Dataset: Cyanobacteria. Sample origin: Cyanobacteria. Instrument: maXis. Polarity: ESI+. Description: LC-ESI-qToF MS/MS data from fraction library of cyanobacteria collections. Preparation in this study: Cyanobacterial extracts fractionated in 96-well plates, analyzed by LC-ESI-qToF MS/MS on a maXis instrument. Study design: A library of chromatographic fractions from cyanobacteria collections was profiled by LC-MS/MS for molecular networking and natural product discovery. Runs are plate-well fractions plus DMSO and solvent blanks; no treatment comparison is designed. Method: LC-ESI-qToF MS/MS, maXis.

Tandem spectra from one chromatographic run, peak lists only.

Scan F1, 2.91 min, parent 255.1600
strong (>30%): 255.158 253.104
medium (5-30%): 178.945 235.887 175.088 191.089 253.139 235.105 193.116 213.922 180.202 236.060 237.222 145.069 207.071 149.059 195.079 219.191 111.005 155.046 197.971 195.990 196.060 174.117 185.051 191.070 84.962 137.061

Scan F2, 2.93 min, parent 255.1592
strong (>30%): 255.158
medium (5-30%): 253.104 253.140 177.099 178.946 193.880 207.122 196.955 209.096 223.027 237.212 197.973 121.060 196.056 212.199
weak (<5%): 199.027 155.036 213.986 109.063 142.940 145.066 153.050 137.137 192.091 191.102 193.988 202.074 217.069

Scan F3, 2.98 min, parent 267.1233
strong (>30%): 267.120
medium (5-30%): 265.139 265.108 163.076 191.067 137.058 223.089 108.053 125.065 181.072 207.999 185.989 239.068 189.971 203.074 46.959 185.119 197.100 186.125 217.110 262.173 187.115 152.051 187.058 194.122 223.205 234.060 250.010

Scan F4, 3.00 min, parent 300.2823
strong (>30%): 140.144 263.726 219.105 209.152 235.163 220.103 291.767 249.146 141.150 142.161 203.071 193.100 236.178 113.065 113.922 166.001 239.240 249.108 153.013 221.096 222.071 275.199 258.074 284.095 238.075 128.022 237.113 165.085

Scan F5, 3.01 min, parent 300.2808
strong (>30%): 300.278
medium (5-30%): 140.143
weak (<5%): 263.734 220.102 162.972 209.151 298.302 179.962 219.094 150.054 203.073 180.986 235.168 197.089 203.114 138.099 171.088 257.244 271.003 238.110 45.990 149.060 238.886 253.109 272.108 222.020 288.906 291.215

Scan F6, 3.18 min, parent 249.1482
strong (>30%): 249.146
medium (5-30%): 153.052
weak (<5%): 247.129 193.075 215.070 140.996 138.964 238.081 199.029 211.073 231.134 137.100 105.072 179.007 195.099 133.087 153.087 246.086 117.070 138.987 190.081 191.136 209.031 215.039 169.005 173.994 179.116 189.089

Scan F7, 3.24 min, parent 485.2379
strong (>30%): 485.235 413.270 470.301 431.295
medium (5-30%): 187.126 483.255 338.974 267.049 159.080 289.177 229.192 289.946 119.086 191.072 471.302 173.060 241.109 414.265 210.134 326.162 408.689 137.095 467.723 253.154 381.176 483.181 201.054 242.136

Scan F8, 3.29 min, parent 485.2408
strong (>30%): 412.272 430.290 432.298 400.156 470.290 467.994 483.307 413.270 169.090 323.655 191.116 320.059 245.131 412.190 300.137 483.121 145.100 181.101 370.179 184.094 209.120 386.155 137.060 171.123 414.285 111.040 266.175 337.170

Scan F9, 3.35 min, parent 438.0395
strong (>30%): 406.008 404.010 438.033 436.039 407.012
medium (5-30%): 405.013 359.032 435.206 422.019 436.246 369.214 301.176 177.029 197.078 435.274 263.202 294.051 237.151 348.119 393.143 152.084 261.034 115.074 209.042 263.131 175.987 221.155 221.905

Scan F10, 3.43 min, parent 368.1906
strong (>30%): 368.187
medium (5-30%): 366.189 169.086 223.133 272.071 172.051 211.082 268.038 309.228 339.205 265.000 298.951 167.066 277.137 291.191 307.149 181.084 256.140 115.080 237.163 246.117 292.020 323.945 99.082 240.880 249.073 313.023 125.058

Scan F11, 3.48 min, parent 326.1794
strong (>30%): 228.104
medium (5-30%): 229.105 230.099 250.179 101.005 170.039
weak (<5%): 247.129 127.036 278.185 286.284 246.111 184.124 255.084 288.162 294.284 269.108

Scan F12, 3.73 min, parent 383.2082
strong (>30%): 383.204
medium (5-30%): 381.185 269.141 381.217 251.120 305.909 92.880 163.076 332.164 270.927 337.174 207.099 255.121 280.085 299.083 315.105 266.107 332.230 155.049 225.101 267.157 270.133 356.135 183.121 245.047 130.155 169.083 203.043
